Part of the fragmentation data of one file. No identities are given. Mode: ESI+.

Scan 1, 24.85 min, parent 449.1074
mz = [84.0442,147.0428,153.0173,163.0725,273.0735,273.1625,274.0762,370.7282];
intensity = [476,751,525,316,9999,1086,1546,315];

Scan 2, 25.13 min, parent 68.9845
mz = [41.0386,42.0345,42.0468,49.9867,55.9326];
intensity = [9999,7719,1440,326,755];

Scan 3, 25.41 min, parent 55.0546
mz = [50.0139,55.0544];
intensity = [2390,9999];

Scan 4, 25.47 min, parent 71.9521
mz = [42.0341,44.0505,53.0401,55.0542,55.9352,55.9562,56.0505,57.0583,71.9526];
intensity = [4477,9213,306,2580,1257,2403,2137,8642,9999];

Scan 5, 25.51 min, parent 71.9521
mz = [42.0341,44.0501,44.1168,45.0334,55.0547,55.9350,55.9575,56.0498,57.0574,71.9522];
intensity = [3894,9999,538,695,3405,1744,1374,5253,2710,9569];

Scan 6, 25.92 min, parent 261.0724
mz = [91.0533,116.9991,128.0646,143.0828,149.0895,157.0491,166.8703,172.9679,173.0786,186.8642];
intensity = [5327,4480,6767,6601,5165,9999,8261,4726,5854,5580];

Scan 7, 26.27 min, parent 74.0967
mz = [42.0342,44.0508,46.0657,56.9351,74.0960];
intensity = [3291,2107,9999,619,2544];

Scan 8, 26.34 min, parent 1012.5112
mz = [363.1995,377.2554,650.3065,747.3685,774.4047,834.0089,844.4184,845.4095,944.9005,1012.5076];
intensity = [52,75,113,97,59,58,1077,57,59,9999];

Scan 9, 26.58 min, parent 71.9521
mz = [42.0341,44.0502,55.0541,55.9349,55.9570,56.0134,56.0503,57.0577,71.9516];
intensity = [7856,6191,3877,2663,291,2058,5551,9491,9999];

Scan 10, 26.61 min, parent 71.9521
mz = [42.0343,44.0501,53.0387,55.0548,55.9356,55.9575,56.0507,57.0579,70.0653,71.9519];
intensity = [6757,9999,749,5219,845,2903,1799,8886,672,7255];

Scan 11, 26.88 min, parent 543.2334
mz = [129.1024,214.1176,242.1511,277.1482,287.1498,453.1926,497.2251,501.9617,513.2416,534.8126];
intensity = [861,849,1072,577,830,1063,9999,710,762,582];

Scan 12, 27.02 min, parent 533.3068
mz = [70.0643,86.0977,101.0569,102.0907,128.0810,219.1116,294.1770,448.7326,477.8427,533.3027];
intensity = [673,1340,715,5488,1256,749,750,821,885,9999];

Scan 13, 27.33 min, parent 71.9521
mz = [42.0348,43.0408,44.0502,53.0399,55.0545,55.9351,55.9576,56.0500,57.0575,71.9524];
intensity = [9423,453,5546,382,3808,1313,795,2741,9999,8066];

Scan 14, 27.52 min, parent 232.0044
mz = [91.0543,131.0823,146.9888,168.8628,172.8585,186.0610,188.0156];
intensity = [2003,333,9999,358,435,321,1167];

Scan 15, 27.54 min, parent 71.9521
mz = [42.0347,43.0179,44.0500,53.0379,55.0547,55.9349,55.9564,56.0498,57.0584,71.9522];
intensity = [3457,1814,9052,1063,8022,809,3552,4567,9999,4553];

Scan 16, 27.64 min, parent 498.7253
mz = [71.0482,110.0725,120.0812,166.0845,237.0986,352.1624,370.1652,406.2268,475.2941,482.5793];
intensity = [640,1422,9999,4445,772,1725,635,824,702,823];

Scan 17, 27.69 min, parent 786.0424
mz = [72.0813,129.1006,147.1111,240.1337,769.0585,780.0334,780.3704,780.6929,781.0365,786.0386];
intensity = [809,322,554,424,301,419,1039,1411,663,9999];

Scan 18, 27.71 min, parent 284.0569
mz = [126.9849,152.9975,168.9931,169.9969,174.9824,179.0145,181.0293,207.0103,225.0190,243.0309];
intensity = [1468,844,4502,674,795,1543,1428,699,9999,1776];

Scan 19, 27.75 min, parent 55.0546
mz = [53.9393,53.9779,54.9375,54.9452,55.1745];
intensity = [9999,126,7157,4587,284];

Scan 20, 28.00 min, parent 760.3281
mz = [70.0665,127.0852,155.0807,263.1374,350.1442,438.2307,466.2268,629.2775,751.2878,751.7866];
intensity = [4273,4795,3103,9191,2050,2436,4330,2369,9999,6359];

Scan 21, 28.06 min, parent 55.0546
mz = [53.9391,54.9375,54.9469,54.9735,55.0280,55.0436];
intensity = [9999,6601,7245,384,1487,1222];

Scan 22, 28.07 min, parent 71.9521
mz = [41.0379,42.0334,44.0499,45.0343,55.0547,55.9343,55.9552,56.0492,57.0579,71.9521];
intensity = [281,2020,4370,502,2854,2135,437,3022,8188,9999];

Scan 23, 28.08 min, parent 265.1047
mz = [94.9156,98.9767,107.0321,130.0482,133.0988,161.0959,163.0728,163.0872,202.0504,265.1017];
intensity = [2412,4306,2334,2734,5366,3110,4069,4306,3322,9999];

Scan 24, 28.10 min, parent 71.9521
mz = [41.0393,42.0352,43.4468,44.0500,55.0546,55.9342,55.9575,56.0492,57.0576,71.9520];
intensity = [944,7641,356,4135,4736,2013,1720,6552,9081,9999];

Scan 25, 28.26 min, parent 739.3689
mz = [259.0958,316.1474,327.1327,385.2177,440.2156,541.2958,636.9094,647.2987,674.1483,730.8624];
intensity = [5594,9999,4486,4590,5189,5012,4187,9874,4548,7041];

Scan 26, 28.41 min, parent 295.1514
mz = [93.9733,107.0855,123.0416,137.0560,181.0830,192.0984,195.0950,221.0665,235.1145,276.9860];
intensity = [2571,2356,9027,6581,9999,4465,2351,2981,3640,2313];

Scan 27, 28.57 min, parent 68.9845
mz = [41.0377,41.0667,42.0338,68.9813];
intensity = [1962,584,9999,747];

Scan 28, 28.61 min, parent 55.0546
mz = [53.0391,53.0667];
intensity = [9999,345];

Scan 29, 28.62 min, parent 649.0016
mz = [44.0497,112.0862,155.0806,175.1187,311.1357,615.7945,639.3174,642.9919,643.6550,648.9985];
intensity = [192,81,111,115,145,189,96,125,108,9999];

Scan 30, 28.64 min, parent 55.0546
mz = [53.9394,54.0258,54.2726,54.9379,54.9451,55.0040];
intensity = [9999,289,584,5200,3486,259];

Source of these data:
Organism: Homo sapiens
Mass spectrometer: 6545 Q-TOF LC/MS
Project: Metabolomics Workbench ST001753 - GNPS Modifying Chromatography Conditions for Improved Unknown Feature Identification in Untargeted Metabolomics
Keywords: GNPS
Repository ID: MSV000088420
